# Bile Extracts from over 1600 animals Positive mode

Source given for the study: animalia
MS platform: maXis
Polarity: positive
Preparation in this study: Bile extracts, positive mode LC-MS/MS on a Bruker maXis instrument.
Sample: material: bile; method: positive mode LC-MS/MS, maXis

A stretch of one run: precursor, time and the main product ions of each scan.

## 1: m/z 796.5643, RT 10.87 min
strong (>30%): 660.5914 661.5845
medium (5-30%): 662.6028
weak (<5%): 542.4902

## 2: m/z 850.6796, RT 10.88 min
strong (>30%): 850.6748
medium (5-30%): 226.9546
weak (<5%): 213.0170 216.9226 158.9649 185.9974 135.0026 200.9505 660.5856 298.0332

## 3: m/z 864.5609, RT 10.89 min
strong (>30%): 158.9655 226.9513
medium (5-30%): 660.5883 661.5913 660.5331 726.5184 146.9832
weak (<5%): 725.5233

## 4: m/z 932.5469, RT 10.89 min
strong (>30%): 226.9518
medium (5-30%): 158.9670 660.5911 294.9388

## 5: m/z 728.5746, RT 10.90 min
strong (>30%): 660.5886 661.5929
medium (5-30%): 662.5957 685.4307
weak (<5%): 663.5993

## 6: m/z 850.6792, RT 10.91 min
strong (>30%): 850.6758
medium (5-30%): 226.9540 216.9219 158.9641
weak (<5%): 453.1798 200.9403 277.2611 352.8857 270.9688 420.9040 644.9742 165.0078

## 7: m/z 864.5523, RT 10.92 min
strong (>30%): 226.9524 158.9643
medium (5-30%): 660.5786 661.6002

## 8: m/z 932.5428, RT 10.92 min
strong (>30%): 226.9512 158.9660
medium (5-30%): 660.5881 294.9415 661.5990

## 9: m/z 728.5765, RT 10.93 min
strong (>30%): 660.5905 661.5930
medium (5-30%): 662.5923 685.4414

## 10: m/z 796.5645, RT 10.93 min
strong (>30%): 660.5911 661.5899
medium (5-30%): 662.6057
weak (<5%): 661.4983 660.4142

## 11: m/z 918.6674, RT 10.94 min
strong (>30%): 850.6689 226.9512 851.6947 158.9689
medium (5-30%): 851.6277 852.6846 915.7167 850.5326 853.6266 216.9223 852.6029 850.4706 853.6747 317.0362 471.1123 662.5955 227.9307 916.7424 337.2367 362.8985 362.8701 311.9215

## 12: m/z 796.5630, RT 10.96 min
strong (>30%): 660.5896 661.5926
medium (5-30%): 662.6019

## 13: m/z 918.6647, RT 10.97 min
strong (>30%): 850.6796 851.6926 158.9668 851.6436 226.9519
medium (5-30%): 852.6706 660.5874 216.9244 294.9380 850.4999 917.1384 227.9570 228.9401 200.9495 270.9853 853.5667 686.6564 851.5748 853.6360 261.1405
weak (<5%): 227.9076

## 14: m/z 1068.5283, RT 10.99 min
strong (>30%): 226.9517
medium (5-30%): 362.9216 294.9381 430.9150 158.9627

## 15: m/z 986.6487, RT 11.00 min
strong (>30%): 850.6848 226.9524 158.9675 851.6510
medium (5-30%): 852.6793 850.5800 660.5790 216.9210 430.8586 851.5776 984.7427 850.5168 853.6555 430.9055 227.9550 645.9608 982.6843 158.9401 175.9530 224.0068 287.9340 527.9341 982.7311 725.5474

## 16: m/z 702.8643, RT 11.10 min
strong (>30%): 226.9521 184.0740
medium (5-30%): 158.9642 362.9290 319.2185 294.9383 321.2397
weak (<5%): 227.9545

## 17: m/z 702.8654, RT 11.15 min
strong (>30%): 226.9531 184.0748
medium (5-30%): 158.9636 362.9216 319.2231
weak (<5%): 321.2510

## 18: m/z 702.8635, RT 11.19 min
strong (>30%): 226.9515 184.0751
medium (5-30%): 158.9632 362.9310 319.2215

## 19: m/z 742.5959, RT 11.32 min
strong (>30%): 674.6096 200.9518 675.6073
medium (5-30%): 226.9502 336.9217 676.6091 270.9709 674.4666 158.9657 135.0059 337.9345 344.2532 675.4800 677.5939
weak (<5%): 472.8918 268.9557 243.9553 269.9975 605.4811

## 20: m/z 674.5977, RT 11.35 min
strong (>30%): 674.5987 200.9539
medium (5-30%): 226.9534 135.0114 672.6040 158.9636 671.6010 270.9773 336.9213 162.0614
weak (<5%): 322.2816 304.1113 401.9361 377.1849

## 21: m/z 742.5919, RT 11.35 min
strong (>30%): 674.6084 675.6075
medium (5-30%): 200.9535 226.9548 676.6050 675.5444 135.0038 270.9801 158.9659 696.5670 674.4621 336.9273 401.0088
weak (<5%): 676.5272 536.9306 267.0836 344.2654 202.9880 677.6074

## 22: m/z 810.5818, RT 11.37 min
strong (>30%): 674.5978 675.6028
medium (5-30%): 200.9476 676.5961 270.9745 226.9590 336.9184 674.4720 226.9392 158.9630 677.6035 268.9445

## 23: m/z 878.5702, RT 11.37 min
strong (>30%): 158.9624 226.9486
medium (5-30%): 674.6010 270.9761 200.9503 336.9240 260.9471 270.9498 177.9417 474.9155 610.9052 676.6254
weak (<5%): 491.2186 674.5429 743.5352 675.5997 660.5851

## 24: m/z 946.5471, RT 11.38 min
strong (>30%): 226.9504 158.9629
medium (5-30%): 674.6066 294.9394 675.6035 336.9257 227.9515
weak (<5%): 404.8991

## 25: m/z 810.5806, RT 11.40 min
strong (>30%): 674.5992 675.6015
medium (5-30%): 676.6117 226.9542 270.9689 200.9552
weak (<5%): 677.6052 158.9682 526.2231

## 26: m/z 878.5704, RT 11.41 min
strong (>30%): 158.9657 226.9501
medium (5-30%): 674.6048 336.9268 200.9534 675.5840 270.9651 200.9248 474.9134 159.9707 336.8845 676.6070
weak (<5%): 404.9172 227.9521 227.0090 228.9474 456.9453

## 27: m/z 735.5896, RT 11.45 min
strong (>30%): 367.2429 735.5811 365.2230 226.9508
medium (5-30%): 733.5773 670.5854 368.2469 158.9676 671.6235 368.2073 367.1883 366.2388 259.0878
weak (<5%): 195.1008 147.1186 188.0293 366.1999 597.0209 674.6167 563.4302

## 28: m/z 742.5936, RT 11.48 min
strong (>30%): 674.6057 675.6060
medium (5-30%): 676.6216 200.9522
weak (<5%): 671.6093 670.5989 226.9498

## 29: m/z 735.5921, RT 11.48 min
strong (>30%): 367.2426 735.5823
medium (5-30%): 670.6140 226.9538 365.2281 368.2389 733.5699 158.9662 368.2031 671.6127 366.2356 733.4766 670.5384
weak (<5%): 158.9387 369.2549

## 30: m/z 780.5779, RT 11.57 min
strong (>30%): 644.5914 645.6007
medium (5-30%): 226.9525 646.5682 644.4906 362.9187 644.4356 645.4739 135.0056 158.9623 218.9207 642.3569 542.8978

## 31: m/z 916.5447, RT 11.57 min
strong (>30%): 226.9523 158.9608
medium (5-30%): 644.5883 294.9381 645.5962 227.9535 913.2154 362.9326 914.7548 852.6674 447.9054 644.5299 666.4982
weak (<5%): 913.7829 615.4310 437.8941

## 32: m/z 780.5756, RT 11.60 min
strong (>30%): 644.5917 645.5980
medium (5-30%): 644.5131 226.9531 158.9693 645.5480 646.6208 294.9212 572.9435 304.9719 283.2649 372.9644 370.3549 437.2109

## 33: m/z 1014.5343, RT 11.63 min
strong (>30%): 226.9506
medium (5-30%): 158.9661 270.9676 200.9548 474.9276 362.9168 134.9886 674.6125
weak (<5%): 336.9192 294.9266 271.9711 294.8980

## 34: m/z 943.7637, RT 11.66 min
strong (>30%): 226.9503 943.7597 158.9715
medium (5-30%): 941.7565 158.9492 674.5927 351.2505 430.9099 336.9113 566.8859 404.9045 939.7561 351.2261 349.2281 674.6552 703.5358 736.5859 941.6589
weak (<5%): 660.5857 687.5005 538.2538

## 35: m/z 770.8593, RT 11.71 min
strong (>30%): 226.9522
medium (5-30%): 158.9666 362.9230 294.9391 430.9137

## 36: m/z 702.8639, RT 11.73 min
strong (>30%): 226.9505
medium (5-30%): 158.9667 184.0727 335.2225 362.9260 333.2059
weak (<5%): 294.9360

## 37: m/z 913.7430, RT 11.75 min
strong (>30%): 913.7432 226.9502 911.7285 615.4948
medium (5-30%): 158.9651 910.7136 362.9256 200.9553 321.2296 657.5099 613.4847 911.5247 319.2219 375.0170 135.0074 616.5078 912.2328 437.1749 911.6248 645.5781 435.0959 227.9551 909.5878 268.9693 299.1149 372.9191 369.1945 508.1438 313.2707 430.9120 472.9033

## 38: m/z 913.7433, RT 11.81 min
strong (>30%): 911.7161 913.7363 226.9387
medium (5-30%): 613.4691 158.9559 615.4954 270.9802 319.2228 615.4418 655.4898 911.5858 614.4834 910.6595 200.9518 616.4860 910.7442 437.1723 298.0147 656.4937 614.4546 226.8987 227.9554 640.9384 406.9643 658.3907 780.4509 545.1172 608.8680 653.4742 909.5994

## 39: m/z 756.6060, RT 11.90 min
strong (>30%): 688.6143 689.6150
medium (5-30%): 226.9557 688.4990 200.9520 216.9283 690.6141 281.0011 226.9205 329.2386 373.2511 688.4247 176.0647 570.5362 710.6149 158.9698 372.2469 391.2562 690.5578 280.8875
weak (<5%): 710.5454 189.0362 344.2594 619.2887

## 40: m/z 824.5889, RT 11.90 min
strong (>30%): 688.6221 689.6238 226.9527
medium (5-30%): 690.6284 688.4974 216.9186 158.9536 697.5149 176.0633 270.9738 689.4886 294.9305 299.1301 156.9995
